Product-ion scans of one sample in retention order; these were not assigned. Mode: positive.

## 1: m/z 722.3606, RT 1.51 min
[99.015,190]
[164.085,999]
[165.089,104]
[262.130,107]
[290.126,782]
[291.129,146]
[403.216,240]
[404.219,56]

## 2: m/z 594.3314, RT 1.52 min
[209.057,233]
[226.085,892]
[282.114,999]
[283.115,255]
[295.190,317]
[336.164,293]
[339.180,241]
[453.248,891]
[566.336,310]
[594.328,310]

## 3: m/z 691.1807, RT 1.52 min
[86.065,132]
[198.040,999]
[199.042,133]
[200.020,281]
[211.035,817]
[215.067,973]
[239.033,472]
[435.109,159]
[453.126,325]
[691.180,203]

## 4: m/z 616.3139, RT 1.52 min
[216.085,92]
[393.963,92]
[413.971,68]
[455.982,69]
[475.989,89]
[477.985,136]
[540.003,346]
[544.255,169]
[558.016,98]
[616.314,999]

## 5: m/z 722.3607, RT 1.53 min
[99.015,203]
[164.085,999]
[165.088,123]
[262.130,115]
[290.127,766]
[291.130,151]
[403.216,238]
[404.221,56]

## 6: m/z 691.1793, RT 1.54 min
[193.025,123]
[198.040,999]
[199.040,111]
[200.020,274]
[211.036,682]
[215.067,993]
[239.033,411]
[435.112,183]
[453.124,262]
[691.181,188]

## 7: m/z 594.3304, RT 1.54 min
[111.053,235]
[226.084,885]
[280.136,177]
[282.115,999]
[336.166,199]
[453.249,966]
[454.247,173]
[481.245,163]
[566.338,263]
[594.330,179]

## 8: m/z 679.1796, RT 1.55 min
[121.075,752]
[184.023,838]
[201.051,999]
[357.094,542]
[383.078,507]
[385.090,468]
[401.087,706]
[585.159,709]
[621.139,787]
[623.134,491]

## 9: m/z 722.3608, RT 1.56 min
[99.015,202]
[164.085,999]
[165.089,107]
[262.130,103]
[290.126,811]
[291.130,149]
[403.216,231]
[404.219,65]

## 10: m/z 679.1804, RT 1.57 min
[121.075,437]
[157.056,382]
[184.023,649]
[201.051,999]
[357.093,382]
[383.077,535]
[401.089,580]
[585.159,530]
[621.139,695]
[623.134,377]

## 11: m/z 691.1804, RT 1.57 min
[86.065,222]
[198.039,908]
[199.042,166]
[200.019,353]
[211.036,891]
[212.038,190]
[215.067,999]
[239.032,581]
[453.120,330]
[691.182,184]

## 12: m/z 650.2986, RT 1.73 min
[196.024,9]
[214.035,10]
[291.182,6]
[390.135,6]
[404.120,10]
[480.219,6]
[544.226,7]
[594.278,9]
[595.277,9]
[650.299,999]

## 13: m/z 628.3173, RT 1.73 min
[206.100,34]
[216.084,999]
[217.088,156]
[226.083,58]
[234.096,79]
[244.117,136]
[282.115,38]
[339.176,33]
[413.217,73]
[625.037,51]

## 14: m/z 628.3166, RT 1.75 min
[111.053,49]
[134.071,42]
[206.099,53]
[216.084,999]
[217.088,159]
[226.084,83]
[234.097,102]
[244.118,154]
[282.115,57]
[413.217,81]

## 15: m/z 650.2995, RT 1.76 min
[390.137,10]
[523.197,6]
[544.220,7]
[594.276,6]
[650.299,999]

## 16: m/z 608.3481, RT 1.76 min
[209.057,238]
[226.084,855]
[282.114,999]
[309.207,265]
[336.165,267]
[339.176,264]
[467.265,813]
[468.268,236]
[580.348,380]
[608.350,273]

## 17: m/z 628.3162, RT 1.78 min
[111.053,47]
[134.071,48]
[206.100,54]
[216.085,999]
[217.088,149]
[226.085,88]
[234.097,83]
[244.118,142]
[282.114,61]
[413.216,67]

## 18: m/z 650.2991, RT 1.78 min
[390.138,9]
[435.195,7]
[523.197,8]
[544.217,11]
[594.271,10]
[650.299,999]

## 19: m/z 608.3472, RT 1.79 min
[111.053,246]
[209.056,231]
[226.085,789]
[282.115,999]
[309.205,258]
[336.165,225]
[339.175,245]
[467.263,777]
[580.352,282]
[608.348,284]

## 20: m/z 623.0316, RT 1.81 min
[331.944,121]
[393.964,217]
[413.971,131]
[415.965,138]
[455.982,171]
[475.990,201]
[477.986,359]
[540.004,906]
[558.015,291]
[623.031,999]

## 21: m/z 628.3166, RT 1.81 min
[134.072,41]
[206.100,60]
[209.057,43]
[216.085,999]
[217.088,144]
[226.084,81]
[234.097,88]
[244.119,153]
[413.216,82]
[544.257,53]

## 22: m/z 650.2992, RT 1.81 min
[332.099,6]
[390.138,14]
[404.117,8]
[435.201,6]
[523.200,7]
[544.220,8]
[545.223,5]
[594.273,8]
[650.299,999]

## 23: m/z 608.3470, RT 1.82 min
[111.053,209]
[209.057,234]
[226.084,917]
[282.114,999]
[309.207,354]
[336.166,261]
[467.264,770]
[468.270,217]
[580.351,380]
[608.350,268]

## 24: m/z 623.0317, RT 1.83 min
[331.944,108]
[393.963,207]
[413.971,119]
[415.967,117]
[455.983,181]
[475.989,194]
[477.985,352]
[540.004,884]
[558.015,290]
[623.031,999]

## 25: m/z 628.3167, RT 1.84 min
[206.099,52]
[216.085,999]
[217.088,160]
[226.084,82]
[234.096,80]
[244.117,131]
[282.114,54]
[339.174,52]
[413.215,77]
[544.253,58]

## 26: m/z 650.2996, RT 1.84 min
[390.134,11]
[404.111,7]
[438.104,5]
[523.198,7]
[544.216,11]
[650.298,999]

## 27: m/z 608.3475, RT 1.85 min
[111.053,353]
[226.085,999]
[282.114,878]
[309.206,309]
[336.163,300]
[467.262,605]
[468.269,222]
[495.257,227]
[580.356,311]
[608.345,297]

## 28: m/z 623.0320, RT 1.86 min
[331.944,127]
[393.963,220]
[413.970,136]
[415.966,121]
[455.983,184]
[475.989,204]
[477.985,358]
[540.004,918]
[558.015,289]
[623.031,999]

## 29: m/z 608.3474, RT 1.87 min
[111.053,263]
[209.056,211]
[226.084,750]
[282.115,999]
[309.207,326]
[339.175,264]
[467.265,726]
[495.259,256]
[580.350,288]
[608.346,394]

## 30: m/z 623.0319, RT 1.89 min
[331.944,115]
[393.964,222]
[413.971,128]
[415.967,137]
[455.982,194]
[475.991,211]
[477.985,372]
[540.004,931]
[558.015,312]
[623.032,999]

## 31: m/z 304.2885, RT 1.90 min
[91.024,871]
[92.027,118]
[95.057,60]
[105.042,66]
[135.052,43]
[212.220,999]
[213.224,110]
[304.289,811]

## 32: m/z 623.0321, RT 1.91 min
[331.944,122]
[393.964,206]
[413.970,130]
[415.967,136]
[455.983,185]
[475.990,199]
[477.985,359]
[540.004,873]
[558.015,291]
[623.032,999]

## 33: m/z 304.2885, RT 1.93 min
[91.023,999]
[159.095,47]
[212.220,883]
[213.223,175]
[284.280,60]
[304.288,814]

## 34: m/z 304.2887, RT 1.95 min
[84.928,65]
[91.024,682]
[117.043,52]
[203.159,55]
[212.220,999]
[213.223,61]
[304.286,480]

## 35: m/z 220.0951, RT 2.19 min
[92.020,325]
[115.027,416]
[128.036,590]
[129.040,92]
[142.043,204]
[143.049,999]
[144.053,134]
[204.062,112]
[218.081,89]
[220.096,674]

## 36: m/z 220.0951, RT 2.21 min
[92.019,449]
[115.027,525]
[128.036,865]
[129.038,124]
[142.042,181]
[143.048,999]
[203.070,88]
[204.064,120]
[205.068,170]
[220.096,626]

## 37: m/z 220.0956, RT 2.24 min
[92.019,186]
[115.027,316]
[128.036,588]
[142.040,109]
[143.049,999]
[193.080,84]
[203.067,80]
[204.061,172]
[205.069,218]
[220.095,633]

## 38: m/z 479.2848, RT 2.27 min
[147.093,11]
[329.178,12]
[341.173,71]
[342.179,14]
[343.190,253]
[344.195,49]
[345.205,86]
[346.216,11]
[479.284,999]

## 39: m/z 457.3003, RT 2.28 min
[135.056,113]
[136.050,370]
[137.071,180]
[153.080,104]
[168.080,999]
[185.109,463]
[319.190,113]
[321.207,393]
[322.211,114]
[323.224,243]

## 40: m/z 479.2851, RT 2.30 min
[341.175,135]
[342.175,21]
[343.190,285]
[344.194,72]
[345.207,54]
[346.208,11]
[479.284,999]

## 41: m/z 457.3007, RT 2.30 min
[109.074,207]
[135.055,148]
[136.051,559]
[137.072,155]
[168.080,999]
[185.108,467]
[319.192,144]
[321.206,427]
[322.209,85]
[323.221,141]

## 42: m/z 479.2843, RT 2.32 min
[341.174,134]
[342.177,29]
[343.190,218]
[344.193,34]
[345.202,56]
[346.205,15]
[364.314,10]
[479.283,999]

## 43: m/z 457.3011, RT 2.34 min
[109.073,158]
[135.056,150]
[136.051,531]
[137.071,105]
[168.081,999]
[169.085,99]
[185.108,358]
[319.191,185]
[321.206,339]
[323.221,142]

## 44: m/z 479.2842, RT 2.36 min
[105.043,12]
[157.080,13]
[212.067,15]
[341.174,106]
[342.180,25]
[343.190,255]
[344.191,52]
[345.206,81]
[479.285,999]

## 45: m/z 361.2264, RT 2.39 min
[105.006,114]
[105.041,19]
[163.052,118]
[164.057,32]
[359.182,39]
[361.226,999]

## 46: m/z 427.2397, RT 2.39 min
[105.040,53]
[109.036,52]
[142.915,49]
[159.094,55]
[163.090,60]
[307.193,132]
[309.203,66]
[367.215,999]
[368.217,145]
[369.229,181]

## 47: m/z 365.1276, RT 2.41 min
[83.053,41]
[93.041,40]
[105.005,97]
[107.057,52]
[119.058,60]
[243.084,70]
[284.273,56]
[362.229,104]
[363.231,67]
[365.127,999]

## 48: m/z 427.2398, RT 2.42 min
[105.044,32]
[119.059,74]
[121.039,41]
[121.078,38]
[142.914,31]
[145.078,46]
[307.191,120]
[367.216,999]
[368.219,234]
[369.225,40]

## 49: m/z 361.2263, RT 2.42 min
[95.054,21]
[105.005,152]
[163.053,107]
[249.093,28]
[361.227,999]

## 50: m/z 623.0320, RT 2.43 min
[393.963,198]
[413.971,124]
[415.967,124]
[455.983,173]
[475.990,214]
[477.985,331]
[540.004,853]
[541.006,103]
[558.016,268]
[623.032,999]

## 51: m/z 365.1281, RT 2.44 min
[81.039,42]
[105.005,57]
[143.059,45]
[363.240,58]
[365.128,999]

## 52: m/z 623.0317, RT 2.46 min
[331.944,108]
[393.964,203]
[413.970,130]
[415.966,136]
[455.983,190]
[475.989,204]
[477.986,357]
[540.004,897]
[558.015,299]
[623.031,999]

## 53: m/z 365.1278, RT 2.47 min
[105.007,41]
[284.286,52]
[362.230,70]
[363.234,63]
[365.127,999]

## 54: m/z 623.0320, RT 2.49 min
[331.943,96]
[393.964,182]
[413.970,114]
[415.966,113]
[455.983,169]
[475.989,184]
[477.986,331]
[540.004,837]
[558.016,271]
[623.031,999]

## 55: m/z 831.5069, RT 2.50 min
[367.216,999]
[368.220,258]
[369.223,30]
[427.240,541]
[428.243,163]

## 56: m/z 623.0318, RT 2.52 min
[331.944,99]
[393.963,182]
[413.971,110]
[415.966,118]
[455.983,160]
[475.990,194]
[477.986,312]
[540.004,882]
[558.015,282]
[623.032,999]

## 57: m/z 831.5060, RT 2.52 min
[367.216,999]
[368.220,241]
[369.223,38]
[427.240,555]
[428.243,159]

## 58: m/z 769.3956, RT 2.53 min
[365.128,999]
[366.132,231]
[367.133,50]
[367.217,598]
[368.220,165]
[427.239,181]
[428.243,55]

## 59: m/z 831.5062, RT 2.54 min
[367.216,999]
[368.220,252]
[369.223,35]
[427.240,508]
[428.243,141]

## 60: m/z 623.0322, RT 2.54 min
[331.943,99]
[393.963,163]
[413.970,121]
[415.967,108]
[455.982,153]
[475.989,166]
[477.985,322]
[540.004,838]
[558.015,265]
[623.031,999]

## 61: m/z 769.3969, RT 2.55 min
[365.127,999]
[365.222,42]
[366.130,251]
[367.132,38]
[367.217,567]
[368.219,138]
[427.239,179]
[428.242,64]

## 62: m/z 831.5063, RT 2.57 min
[367.216,999]
[368.220,234]
[369.222,31]
[427.240,473]
[428.243,145]

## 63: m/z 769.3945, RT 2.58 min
[361.227,33]
[363.240,40]
[365.127,999]
[365.222,100]
[366.131,246]
[367.133,38]
[367.216,666]
[368.220,162]
[427.239,179]
[428.244,78]

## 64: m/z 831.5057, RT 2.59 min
[367.216,999]
[368.219,242]
[427.240,509]
[428.243,135]

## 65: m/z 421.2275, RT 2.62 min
[107.057,176]
[114.100,252]
[133.076,211]
[146.958,418]
[147.093,171]
[221.037,334]
[267.197,197]
[285.207,204]
[321.133,772]
[421.226,999]

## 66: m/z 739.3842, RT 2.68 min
[307.192,131]
[308.194,36]
[335.118,58]
[367.217,999]
[368.219,250]
[369.221,50]
[427.239,350]
[428.244,109]

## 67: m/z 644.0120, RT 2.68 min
[333.196,119]
[335.116,999]
[336.123,191]
[565.242,49]
[644.011,41]

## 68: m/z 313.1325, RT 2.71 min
[91.024,999]
[92.027,104]
[149.000,967]
[150.004,90]
[167.012,36]

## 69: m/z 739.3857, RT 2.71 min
[307.192,202]
[308.196,52]
[325.204,42]
[335.114,60]
[367.216,999]
[368.219,215]
[369.227,46]
[427.239,503]
[428.242,126]

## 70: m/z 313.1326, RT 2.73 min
[91.024,999]
[92.026,85]
[121.002,40]
[149.000,869]
[150.002,114]

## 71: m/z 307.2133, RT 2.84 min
[81.037,74]
[95.053,62]
[117.043,66]
[121.074,69]
[123.055,66]
[131.058,52]
[179.085,61]
[187.127,55]
[307.212,999]

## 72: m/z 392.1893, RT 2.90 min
[98.031,19]
[116.040,11]
[120.015,38]
[121.075,11]
[138.031,30]
[145.074,10]
[149.000,45]
[341.191,19]
[356.208,34]
[392.189,999]

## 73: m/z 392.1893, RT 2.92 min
[98.030,33]
[116.044,15]
[120.016,35]
[121.076,20]
[138.028,37]
[149.000,115]
[150.002,17]
[341.191,23]
[356.210,45]
[392.188,999]

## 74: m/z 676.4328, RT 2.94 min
[307.214,43]
[392.189,999]
[393.192,246]
[394.186,350]
[395.192,38]

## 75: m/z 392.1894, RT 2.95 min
[98.030,59]
[116.043,26]
[120.015,56]
[135.090,24]
[149.000,152]
[159.095,24]
[225.027,35]
[226.027,24]
[356.208,46]
[392.188,999]

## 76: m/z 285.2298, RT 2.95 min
[67.020,242]
[69.037,117]
[81.037,709]
[83.053,297]
[93.039,169]
[95.055,999]
[109.073,281]
[119.059,116]
[123.090,142]
[239.222,198]

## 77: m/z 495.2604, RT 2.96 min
[97.035,307]
[127.007,253]
[155.005,220]
[211.115,161]
[212.068,999]
[268.098,811]
[382.171,169]
[467.264,728]
[468.266,213]
[495.260,170]

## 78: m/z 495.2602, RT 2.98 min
[97.035,344]
[127.007,250]
[155.005,224]
[211.115,244]
[212.068,999]
[268.098,824]
[382.171,168]
[467.264,723]
[468.266,189]
[495.259,183]

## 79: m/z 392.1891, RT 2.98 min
[81.038,15]
[120.016,36]
[138.029,37]
[149.000,185]
[226.028,18]
[289.146,17]
[293.163,16]
[346.196,21]
[356.211,53]
[392.188,999]

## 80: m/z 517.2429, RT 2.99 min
[308.093,24]
[318.081,14]
[335.084,16]
[336.090,53]
[389.232,11]
[431.167,86]
[432.164,25]
[489.245,19]
[515.318,23]
[517.243,999]

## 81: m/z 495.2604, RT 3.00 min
[97.035,373]
[127.007,235]
[155.004,238]
[211.115,163]
[212.068,999]
[268.098,760]
[382.172,156]
[467.264,571]
[468.268,164]
[495.260,159]

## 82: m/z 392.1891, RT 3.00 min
[98.030,41]
[120.016,42]
[134.073,31]
[138.026,36]
[149.000,225]
[241.201,42]
[263.144,34]
[295.134,34]
[356.213,31]
[392.189,999]

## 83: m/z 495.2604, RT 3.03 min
[97.035,335]
[127.006,268]
[155.004,204]
[211.115,165]
[212.067,999]
[268.098,737]
[382.172,140]
[467.264,583]
[468.267,166]
[495.261,148]

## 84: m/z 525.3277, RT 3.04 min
[138.027,13]
[209.071,90]
[235.054,11]
[306.105,10]
[339.219,68]
[340.224,17]
[382.263,15]
[428.272,122]
[429.275,37]
[525.327,999]

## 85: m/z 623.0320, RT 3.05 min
[331.944,106]
[393.964,230]
[413.971,149]
[415.967,129]
[455.983,184]
[475.989,216]
[477.986,352]
[540.004,927]
[558.015,323]
[623.032,999]

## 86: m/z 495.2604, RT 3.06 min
[97.035,299]
[113.032,201]
[127.007,234]
[155.005,225]
[211.116,195]
[212.067,999]
[268.097,819]
[382.173,190]
[467.264,691]
[468.269,189]

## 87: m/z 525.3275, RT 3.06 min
[209.072,95]
[210.075,11]
[306.109,14]
[319.116,11]
[339.221,66]
[340.224,16]
[382.265,11]
[428.271,130]
[429.275,38]
[525.327,999]

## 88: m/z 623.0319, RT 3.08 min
[331.943,115]
[393.964,215]
[413.970,141]
[415.966,146]
[455.983,183]
[475.990,201]
[477.985,362]
[540.004,920]
[558.016,298]
[623.032,999]

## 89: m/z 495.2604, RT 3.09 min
[97.035,387]
[113.032,999]
[127.007,197]
[155.005,213]
[212.067,972]
[254.197,259]
[268.098,703]
[381.303,360]
[467.264,579]
[495.260,192]

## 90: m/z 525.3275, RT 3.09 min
[138.028,11]
[209.071,84]
[306.110,15]
[319.115,14]
[339.220,69]
[340.225,12]
[382.265,15]
[428.272,126]
[429.276,36]
[525.327,999]

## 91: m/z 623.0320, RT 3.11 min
[331.944,115]
[393.963,210]
[413.970,144]
[415.967,142]
[455.982,196]
[475.989,205]
[477.986,364]
[540.004,962]
[558.015,303]
[623.032,999]

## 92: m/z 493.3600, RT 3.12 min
[113.032,999]
[114.036,76]
[212.068,70]
[236.185,140]
[254.198,267]
[268.096,68]
[316.214,123]
[334.228,121]
[381.303,321]
[382.305,83]

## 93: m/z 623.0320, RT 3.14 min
[393.963,186]
[413.971,125]
[415.966,102]
[455.983,147]
[475.989,167]
[477.985,322]
[540.003,814]
[541.006,100]
[558.015,276]
[623.031,999]

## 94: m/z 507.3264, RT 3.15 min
[127.010,8]
[155.045,7]
[171.041,9]
[381.180,13]
[421.212,12]
[504.281,103]
[505.285,48]
[507.326,999]

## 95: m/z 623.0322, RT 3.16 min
[393.963,228]
[413.970,127]
[415.966,129]
[455.981,185]
[475.990,193]
[477.985,355]
[540.004,919]
[541.006,120]
[558.015,302]
[623.032,999]

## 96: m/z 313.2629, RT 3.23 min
[81.038,457]
[83.054,150]
[95.056,999]
[97.071,113]
[109.073,486]
[119.058,109]
[123.090,170]
[133.075,175]
[231.194,120]
[239.221,235]

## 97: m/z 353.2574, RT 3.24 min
[95.055,5]
[121.037,7]
[299.177,6]
[305.165,13]
[306.168,7]
[323.182,15]
[324.182,11]
[341.192,21]
[342.197,10]
[353.257,999]

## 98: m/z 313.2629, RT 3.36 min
[67.020,124]
[81.038,450]
[83.054,110]
[95.055,999]
[97.072,104]
[109.073,505]
[123.091,199]
[133.076,153]
[147.094,119]
[239.222,241]

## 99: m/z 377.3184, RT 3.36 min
[71.052,166]
[85.069,563]
[89.029,999]
[105.042,120]
[133.040,197]
[133.062,660]
[164.085,697]
[182.095,129]
[195.104,382]
[375.242,542]

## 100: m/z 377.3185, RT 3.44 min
[71.052,196]
[85.070,289]
[89.029,999]
[121.075,52]
[133.060,823]
[151.072,123]
[164.085,198]
[177.091,172]
[195.104,465]
[375.245,87]

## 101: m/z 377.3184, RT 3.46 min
[71.052,332]
[85.070,411]
[89.029,999]
[107.042,68]
[133.061,680]
[151.073,145]
[164.086,62]
[177.093,136]
[195.104,405]
[375.258,130]

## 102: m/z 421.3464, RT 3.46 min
[71.052,180]
[85.070,282]
[89.029,999]
[114.100,229]
[133.061,883]
[177.093,176]
[195.102,88]
[239.134,293]
[387.210,81]
[419.271,203]

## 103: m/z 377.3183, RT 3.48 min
[71.053,191]
[85.070,440]
[86.073,44]
[89.029,999]
[133.061,677]
[134.067,62]
[151.073,174]
[177.091,101]
[195.105,386]
[375.260,387]

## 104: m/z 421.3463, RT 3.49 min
[71.052,175]
[85.069,319]
[89.029,999]
[114.100,311]
[133.061,995]
[151.073,93]
[177.092,266]
[195.103,135]
[239.133,277]
[419.270,425]

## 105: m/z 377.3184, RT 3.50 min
[71.052,317]
[72.056,60]
[85.069,391]
[89.029,999]
[133.061,712]
[151.074,202]
[177.092,117]
[195.103,363]
[374.257,166]
[375.261,689]

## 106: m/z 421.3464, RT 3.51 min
[71.052,129]
[85.069,274]
[89.029,999]
[90.031,90]
[114.100,192]
[133.060,808]
[177.093,271]
[195.103,95]
[239.134,310]
[419.269,364]

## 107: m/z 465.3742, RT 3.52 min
[71.051,164]
[85.071,218]
[89.029,999]
[95.056,68]
[127.120,72]
[133.061,828]
[177.091,442]
[195.108,89]
[283.160,277]
[463.301,273]

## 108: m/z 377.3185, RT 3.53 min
[71.052,213]
[80.915,43]
[85.069,317]
[89.029,691]
[97.073,60]
[133.061,568]
[151.073,152]
[195.103,190]
[374.258,338]
[375.261,999]

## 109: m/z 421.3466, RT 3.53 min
[71.052,177]
[85.070,311]
[89.029,999]
[90.033,158]
[114.101,339]
[133.061,663]
[177.091,185]
[239.134,290]
[387.212,72]
[419.266,153]

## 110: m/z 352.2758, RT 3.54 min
[83.054,197]
[98.031,186]
[107.056,122]
[111.089,107]
[112.084,357]
[116.043,270]
[121.074,147]
[140.082,999]
[158.095,753]
[352.275,356]

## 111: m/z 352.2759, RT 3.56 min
[83.054,252]
[98.030,633]
[107.057,216]
[111.089,151]
[112.084,428]
[116.043,804]
[121.074,183]
[140.083,999]
[158.095,806]
[352.276,682]

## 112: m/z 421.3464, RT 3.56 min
[71.052,194]
[85.070,267]
[89.029,999]
[109.074,98]
[114.102,352]
[133.061,905]
[151.074,206]
[177.092,224]
[239.133,155]
[419.271,293]

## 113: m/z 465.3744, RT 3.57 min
[85.071,303]
[89.029,999]
[99.088,70]
[133.061,577]
[177.093,158]
[239.131,138]
[243.144,114]
[380.303,72]
[399.302,98]
[463.300,328]

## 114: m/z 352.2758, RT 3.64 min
[69.035,184]
[83.054,308]
[98.030,901]
[109.073,236]
[111.089,228]
[112.086,229]
[116.043,999]
[140.083,420]
[158.095,466]
[352.277,665]

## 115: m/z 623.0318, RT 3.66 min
[331.944,100]
[393.964,212]
[413.971,116]
[415.965,127]
[455.983,170]
[475.989,186]
[477.985,336]
[540.004,849]
[558.015,260]
[623.032,999]

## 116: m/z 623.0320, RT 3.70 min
[331.943,99]
[393.964,167]
[413.970,115]
[415.966,110]
[455.983,153]
[475.989,193]
[477.985,314]
[540.004,826]
[558.016,250]
[623.031,999]

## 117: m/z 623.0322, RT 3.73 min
[331.944,101]
[393.964,168]
[413.971,117]
[415.966,104]
[455.983,178]
[475.989,195]
[477.985,318]
[540.004,888]
[558.015,274]
[623.032,999]

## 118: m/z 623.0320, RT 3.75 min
[331.944,103]
[393.963,178]
[413.970,117]
[415.966,104]
[455.982,154]
[475.990,179]
[477.985,333]
[540.004,811]
[558.015,266]
[623.032,999]

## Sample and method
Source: Moorena bouillonii
Mass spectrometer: impact HD
Latitude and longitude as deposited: 10.55 S, 151.04 E
Shrimp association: shrimp
Extract: dichloromethane-methanol (2:1)
Setting: Papua New Guinea
Material: cyanobacterial biomass
Study: Moorena bouillonii extracts
Tags: Cyanobacterium, Moorena bouillonii
